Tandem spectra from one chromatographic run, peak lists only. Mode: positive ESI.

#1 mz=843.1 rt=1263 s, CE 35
(465.6,37)
(611.6,39)
(693.8,100)

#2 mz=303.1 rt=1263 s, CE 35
(110.0,9)
(137.9,5)
(156.1,3)
(257.1,3)
(285.2,100)

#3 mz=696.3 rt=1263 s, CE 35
(224.1,19)
(289.9,15)
(328.9,10)
(468.7,21)
(475.4,11)
(492.4,7)
(515.3,9)
(521.3,5)
(550.2,4)
(563.9,14)
(578.4,25)
(594.5,24)
(635.0,9)
(678.1,100)

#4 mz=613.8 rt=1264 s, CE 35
(257.3,24)
(424.8,80)
(461.4,100)
(462.3,25)
(475.1,33)
(539.4,63)
(578.0,97)
(595.8,49)

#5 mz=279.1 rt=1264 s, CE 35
(101.9,2)
(103.9,4)
(116.0,5)
(133.0,15)
(136.0,4)
(150.0,72)
(166.2,3)
(205.0,6)
(216.2,4)
(233.0,2)
(261.0,100)
(262.1,34)
(263.9,4)
(270.8,6)

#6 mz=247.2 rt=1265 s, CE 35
(116.1,5)
(118.0,3)
(129.0,100)
(130.0,7)
(147.1,50)
(148.0,3)
(172.9,3)
(175.1,7)
(184.0,3)
(187.1,15)
(188.1,3)
(212.2,3)
(229.1,93)
(230.2,14)

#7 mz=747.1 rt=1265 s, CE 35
(204.4,48)
(230.3,100)
(438.2,51)
(543.3,59)
(631.0,76)
(658.7,60)
(688.7,40)

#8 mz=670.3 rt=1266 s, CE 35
(499.2,60)
(524.4,37)
(551.3,50)
(563.7,51)
(567.0,100)
(569.2,46)
(585.3,44)
(593.0,38)
(598.8,40)
(613.4,63)
(634.0,30)
(653.7,42)
(658.1,33)
(660.8,30)

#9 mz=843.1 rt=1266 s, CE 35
(413.1,24)
(491.7,100)
(526.6,45)
(634.4,8)
(654.5,51)
(687.2,48)
(756.9,41)
(797.9,55)
(824.7,84)
(842.7,49)

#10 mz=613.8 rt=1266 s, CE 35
(156.1,32)
(205.6,19)
(402.0,28)
(425.2,43)
(467.4,84)
(483.3,17)
(484.0,59)
(502.2,20)
(508.0,17)
(515.4,18)
(534.3,100)
(553.4,24)
(567.4,83)
(595.2,58)

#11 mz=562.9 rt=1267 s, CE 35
(340.1,7)
(341.3,9)
(358.3,4)
(460.3,5)
(461.4,5)
(471.3,5)
(472.5,15)
(473.3,15)
(490.4,16)
(491.3,5)
(527.1,6)
(527.7,4)
(544.2,100)
(545.4,18)

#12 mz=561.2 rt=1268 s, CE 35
(250.1,3)
(340.1,20)
(351.2,3)
(358.2,8)
(453.1,2)
(460.4,7)
(471.2,25)
(489.2,10)
(543.3,100)

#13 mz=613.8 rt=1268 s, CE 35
(338.1,24)
(366.0,38)
(368.1,15)
(462.1,26)
(467.3,16)
(482.0,27)
(487.5,28)
(500.2,38)
(534.2,18)
(556.2,41)
(576.4,16)
(577.6,100)
(594.0,27)
(595.4,14)

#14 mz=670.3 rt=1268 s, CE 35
(360.3,20)
(375.8,48)
(423.4,36)
(482.1,25)
(493.6,49)
(495.0,33)
(506.6,25)
(538.3,34)
(546.5,14)
(580.5,50)
(581.2,62)
(596.8,100)
(609.6,25)
(624.3,54)

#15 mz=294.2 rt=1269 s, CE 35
(129.0,17)
(231.2,6)
(248.1,3)
(276.1,100)
(277.1,11)

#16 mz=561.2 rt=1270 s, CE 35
(244.2,2)
(250.1,4)
(268.2,4)
(340.2,27)
(358.3,4)
(453.2,6)
(460.3,10)
(471.3,24)
(489.3,15)
(543.2,100)
(544.4,3)

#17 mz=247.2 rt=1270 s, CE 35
(84.0,4)
(114.0,2)
(116.1,3)
(118.0,2)
(129.1,100)
(130.0,3)
(147.0,42)
(175.1,4)
(184.2,3)
(187.1,6)
(201.0,2)
(211.1,3)
(229.1,93)
(230.1,12)

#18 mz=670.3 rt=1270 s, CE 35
(313.3,25)
(392.2,82)
(521.0,67)
(537.9,20)
(539.3,100)
(564.4,61)
(612.7,36)
(634.2,29)
(653.3,38)

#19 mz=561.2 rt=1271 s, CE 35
(244.1,2)
(340.2,27)
(351.2,2)
(358.1,5)
(453.1,5)
(460.3,10)
(471.2,21)
(472.2,3)
(489.3,18)
(543.3,100)

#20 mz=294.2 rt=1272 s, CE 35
(129.0,20)
(147.1,2)
(231.1,11)
(276.1,100)
(277.2,13)

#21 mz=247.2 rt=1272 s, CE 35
(84.0,3)
(129.1,100)
(130.1,8)
(147.0,36)
(175.0,3)
(187.1,4)
(188.3,3)
(229.1,98)
(230.2,12)

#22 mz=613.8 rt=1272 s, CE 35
(181.6,22)
(314.3,28)
(467.2,23)
(484.2,31)
(494.7,31)
(498.4,17)
(509.6,30)
(534.4,81)
(549.8,11)
(556.1,13)
(567.5,16)
(578.0,100)

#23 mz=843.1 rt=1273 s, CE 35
(691.0,78)
(778.7,100)

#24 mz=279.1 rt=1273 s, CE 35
(103.9,3)
(115.9,9)
(133.0,5)
(136.1,7)
(150.0,48)
(166.0,3)
(205.0,4)
(233.0,2)
(243.4,3)
(261.1,100)
(262.1,22)

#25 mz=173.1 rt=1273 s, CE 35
(116.0,17)
(127.0,5)
(128.9,2)
(131.8,100)
(149.8,3)
(155.0,11)
(164.7,12)

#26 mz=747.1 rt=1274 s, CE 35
(438.2,37)
(467.6,25)
(543.5,85)
(599.6,46)
(614.6,25)
(615.8,61)
(627.6,41)
(636.0,58)
(645.4,100)
(656.3,23)
(682.9,93)
(710.9,52)
(729.3,89)
(737.5,63)

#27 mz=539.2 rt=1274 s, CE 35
(204.1,6)
(318.1,39)
(336.0,6)
(431.0,8)
(521.1,100)

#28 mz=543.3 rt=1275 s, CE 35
(254.1,100)
(293.4,2)
(360.3,13)
(361.1,3)
(364.2,4)
(368.3,7)
(372.3,5)
(382.2,5)
(383.4,8)
(453.3,25)
(454.3,12)
(506.8,10)
(526.5,3)

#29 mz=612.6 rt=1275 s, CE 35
(368.3,47)
(456.0,74)
(463.0,38)
(466.2,36)
(482.2,54)
(483.5,100)
(486.1,36)
(497.4,38)
(523.3,73)
(541.0,34)
(547.6,46)
(556.1,53)
(574.1,60)
(575.9,56)

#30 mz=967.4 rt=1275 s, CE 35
(288.7,74)
(474.8,9)
(573.2,9)
(800.1,47)
(847.8,100)
(912.9,15)
(923.3,17)
(948.6,25)
(949.7,78)

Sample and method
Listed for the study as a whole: food metagenome, blank sample
Instrument: LTQ-FT (Thermo Fisher Scientific)
Sample: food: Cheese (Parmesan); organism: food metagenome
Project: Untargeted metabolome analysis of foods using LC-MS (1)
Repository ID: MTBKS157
